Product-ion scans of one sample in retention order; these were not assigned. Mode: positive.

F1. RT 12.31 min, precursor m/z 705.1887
strong (>30%): 705.189
weak (<5%): 184.070 430.986 635.511 702.554 703.470

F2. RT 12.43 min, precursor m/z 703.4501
strong (>30%): 703.453
medium (5-30%): 226.953 250.175 305.868 333.725 426.322 440.326 700.006 701.540 701.596

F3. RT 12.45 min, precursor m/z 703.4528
strong (>30%): 703.455
weak (<5%): 138.054 184.075 195.004 226.952 389.170 419.195 569.386 570.393 699.482

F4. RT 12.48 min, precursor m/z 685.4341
strong (>30%): 685.435
weak (<5%): 120.994 184.072 320.236 322.864 339.284 413.238 547.478 615.491 620.746

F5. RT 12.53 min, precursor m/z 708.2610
strong (>30%): 667.237 668.236 669.231 708.257
medium (5-30%): 333.064 433.120 651.204 652.207 670.228 671.229

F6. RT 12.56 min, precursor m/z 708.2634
strong (>30%): 651.205 667.237 668.238 669.232
medium (5-30%): 653.205 667.738 668.738 670.232 671.217 708.263

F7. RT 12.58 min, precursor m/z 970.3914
strong (>30%): 667.233 667.740 668.235 668.736 669.232 970.394
medium (5-30%): 669.732 670.227 677.220 677.271

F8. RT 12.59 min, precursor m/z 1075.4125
strong (>30%): 471.104 473.103
medium (5-30%): 172.115 291.821 417.193 472.108 474.105 475.097 618.475 685.431

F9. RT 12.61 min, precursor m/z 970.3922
strong (>30%): 667.236 667.740 668.236 668.736 669.236
medium (5-30%): 669.733 670.237 970.392
weak (<5%): 677.252 677.750

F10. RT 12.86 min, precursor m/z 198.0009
strong (>30%): 120.954 138.964 156.972 158.004 174.981
medium (5-30%): 106.991 116.977 134.941 192.995 198.002

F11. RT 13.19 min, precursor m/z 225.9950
strong (>30%): 138.965 156.974 166.958 174.985 184.968 207.982
medium (5-30%): 176.988 189.128 200.946 225.994

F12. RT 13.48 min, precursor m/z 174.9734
strong (>30%): 174.971
medium (5-30%): 106.962 106.993 116.930 120.949 124.973 133.979 138.959 142.983 156.965

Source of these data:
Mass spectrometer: maXis
Study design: Subgingival and supragingival biofilms from adults with chronic periodontitis were sampled before and after a sodium hypochlorite or water rinse. Metabolite profiles were measured by LC-MS/MS and related to pocket depth and treatment over three visits.
Method: C18 reversed-phase UPLC, maXis Q-TOF, positive ESI
Clinical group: chronic periodontitis
Time: baseline (visit 1)
Dataset: Periodontitis
